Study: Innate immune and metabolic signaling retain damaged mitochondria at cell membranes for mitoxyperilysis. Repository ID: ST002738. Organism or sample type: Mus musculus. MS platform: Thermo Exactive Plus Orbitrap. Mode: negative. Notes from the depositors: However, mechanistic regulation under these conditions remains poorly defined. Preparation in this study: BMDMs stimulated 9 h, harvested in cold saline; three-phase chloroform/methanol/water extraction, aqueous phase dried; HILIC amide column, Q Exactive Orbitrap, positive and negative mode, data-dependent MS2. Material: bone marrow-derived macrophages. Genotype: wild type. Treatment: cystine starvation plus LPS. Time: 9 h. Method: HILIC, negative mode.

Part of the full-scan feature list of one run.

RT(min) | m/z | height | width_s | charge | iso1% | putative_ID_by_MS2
19.58 | 316.060 | 6.0e6 | 10 | 2 | 19 |
19.58 | 327.051 | 4.5e6 | 10 | - | - |
19.58 | 611.146 | 2.0e6 | 10 | 1 | 25 |
19.58 | 677.093 | 1.7e6 | 10 | 1 | 26 |
19.58 | 633.128 | 1.7e6 | 10 | 1 | 22 |
19.58 | 655.110 | 1.1e6 | 10 | 1 | 28 |
19.58 | 306.066 | 9.3e5 | 10 | - | - |
19.62 | 333.029 | 3.8e6 | 12 | - | - |
19.62 | 344.019 | 2.1e6 | 12 | 2 | 21 |
19.62 | 334.026 | 1.6e6 | 12 | 2 | 24 |
19.66 | 78.959 | 3.1e6 | 122 | - | - |
19.78 | 747.270 | 2.7e6 | 17 | 1 | 29 |
19.82 | 425.081 | 9.9e5 | 12 | 1 | 11 |
19.90 | 232.130 | 1.8e6 | 15 | 1 | 8 |
20.02 | 480.183 | 9.5e5 | 15 | 1 | 22 |
20.07 | 549.180 | 1.6e6 | 12 | 2 | 51 |
20.11 | 273.157 | 4.2e6 | 12 | 1 | 10 | C11H21N4O4-
20.11 | 355.160 | 1.2e6 | 12 | 1 | 11 |
20.11 | 119.017 | 1.1e6 | 32 | 1 | 2 |
20.23 | 246.146 | 2.8e6 | 12 | 1 | 8 |
20.23 | 154.062 | 1.5e6 | 99 | 1 | 4 | histidine, C6H9N3O2 [M-H]-
20.23 | 746.286 | 1.3e6 | 10 | 1 | 28 |
20.27 | 260.136 | 1.5e6 | 12 | 1 | 5 |
20.35 | 216.135 | 2.1e6 | 12 | 1 | 8 | C9H18N3O3-
20.39 | 242.080 | 3.0e6 | 64 | - | - | C7H17NO6P-
20.39 | 274.141 | 1.3e6 | 25 | 1 | 9 | C11H20N3O5-
20.44 | 217.003 | 2.7e6 | 15 | 1 | 4 |
20.48 | 742.220 | 1.6e6 | 17 | 1 | 28 |
20.48 | 605.194 | 1.1e6 | 17 | 1 | 25 | C22H37O19-
20.56 | 168.043 | 4.3e6 | 64 | 1 | 3 |
20.60 | 244.141 | 1.7e6 | 15 | 1 | 7 |
20.68 | 494.673 | 2.1e6 | 10 | 2 | 38 |
20.72 | 134.865 | 3.6e6 | 176 | - | - |
20.72 | 132.868 | 3.4e6 | 179 | - | - |
20.72 | 232.130 | 1.4e6 | 15 | 1 | 6 |
20.72 | 273.157 | 1.0e6 | 15 | 1 | 9 |
20.77 | 487.665 | 2.6e6 | 10 | 2 | 43 |
20.77 | 125.900 | 1.2e6 | 47 | - | - |
20.89 | 216.135 | 7.3e6 | 15 | 1 | 10 |
20.97 | 452.189 | 1.3e6 | 10 | 1 | 18 | C17H30N3O11-
21.18 | 125.900 | 1.6e6 | 32 | - | - |
21.39 | 614.243 | 1.6e6 | 10 | 1 | 22 |
21.39 | 767.250 | 1.1e6 | 12 | 1 | 30 |
21.60 | 458.662 | 1.2e6 | 10 | - | - |
21.68 | 202.120 | 3.1e6 | 17 | 1 | 7 |
21.84 | 503.180 | 5.1e6 | 10 | 2 | 44 |
21.84 | 494.156 | 1.3e6 | 7 | 2 | 39 |
22.26 | 125.900 | 1.7e6 | 32 | - | - |
22.26 | 123.902 | 1.7e6 | 194 | - | - |
22.26 | 164.836 | 1.4e6 | 35 | 1 | 1 |
22.47 | 145.098 | 2.6e7 | 20 | 1 | 7 |
22.51 | 173.104 | 1.1e7 | 25 | 1 | 6 | C6H14N4O2 [M-H]-
22.51 | 131.083 | 4.1e6 | 25 | 1 | 5 | C5H11N2O2-
22.80 | 323.146 | 5.0e6 | 15 | 1 | 13 | C12H23N2O8-
22.88 | 485.199 | 1.1e6 | 12 | 1 | 17 |
23.42 | 83.025 | 2.3e6 | 67 | - | - |
23.42 | 68.014 | 1.8e6 | 80 | 1 | 2 |
23.92 | 231.978 | 1.6e6 | 361 | - | - |
24.17 | 234.976 | 5.2e6 | 471 | 1 | 5 |
24.62 | 232.975 | 1.0e7 | 334 | - | - |
25.82 | 162.839 | 5.8e6 | 232 | - | - |
25.82 | 164.836 | 1.8e6 | 232 | 1 | 2 |
25.99 | 268.942 | 1.2e6 | 304 | - | - |
26.03 | 160.842 | 6.4e6 | 232 | - | - |
26.95 | 134.865 | 9.7e5 | 110 | - | - |
28.40 | 201.026 | 7.6e6 | 150 | 1 | 11 |
31.78 | 217.003 | 2.7e6 | 555 | 1 | 5 |
38.35 | 117.019 | 1.2e6 | 1079 | - | - |
41.77 | 75.008 | 7.5e6 | 1091 | 1 | 2 |
41.77 | 72.993 | 1.4e6 | 1096 | - | - |
41.90 | 293.176 | 7.3e6 | 10 | 1 | 19 |
41.90 | 98.025 | 2.7e6 | 25 | 1 | 3 | C4H4NO2-
41.90 | 85.004 | 1.2e6 | 23 | 1 | 1 |
41.98 | 171.139 | 9.4e5 | 10 | 1 | 6 |
42.02 | 83.025 | 3.7e6 | 15 | 1 | 2 |
42.02 | 68.014 | 2.1e6 | 17 | 1 | 2 |
42.06 | 109.041 | 1.0e6 | 12 | - | - | C5H5N2O-
42.06 | 199.170 | 9.7e5 | 10 | 1 | 9 |
42.10 | 227.202 | 1.5e6 | 10 | 1 | 12 |
42.10 | 106.041 | 1.2e6 | 17 | 1 | 4 |
42.14 | 255.233 | 1.1e7 | 12 | 1 | 17 |
42.14 | 416.022 | 9.4e5 | 10 | - | - |
42.18 | 134.865 | 8.3e6 | 112 | - | - |
42.18 | 132.868 | 7.7e6 | 112 | - | - |
42.18 | 223.798 | 5.6e6 | 107 | - | - |
42.18 | 221.800 | 3.7e6 | 104 | - | - |
42.18 | 136.863 | 3.0e6 | 104 | - | - |
42.18 | 225.796 | 3.0e6 | 112 | - | - |
42.18 | 283.264 | 1.6e6 | 22 | 1 | 17 |
42.23 | 125.900 | 1.9e6 | 17 | - | - |
42.23 | 247.843 | 1.6e6 | 54 | 1 | 2 |
42.23 | 245.845 | 1.3e6 | 59 | - | - |
42.39 | 125.900 | 2.0e6 | 10 | - | - |
42.72 | 162.839 | 3.8e6 | 67 | - | - |
42.76 | 160.842 | 4.2e6 | 67 | - | - |
42.76 | 164.836 | 1.2e6 | 65 | 1 | 2 |
43.34 | 187.861 | 1.1e6 | 102 | - | - |
44.38 | 61.988 | 2.5e6 | 75 | - | - |
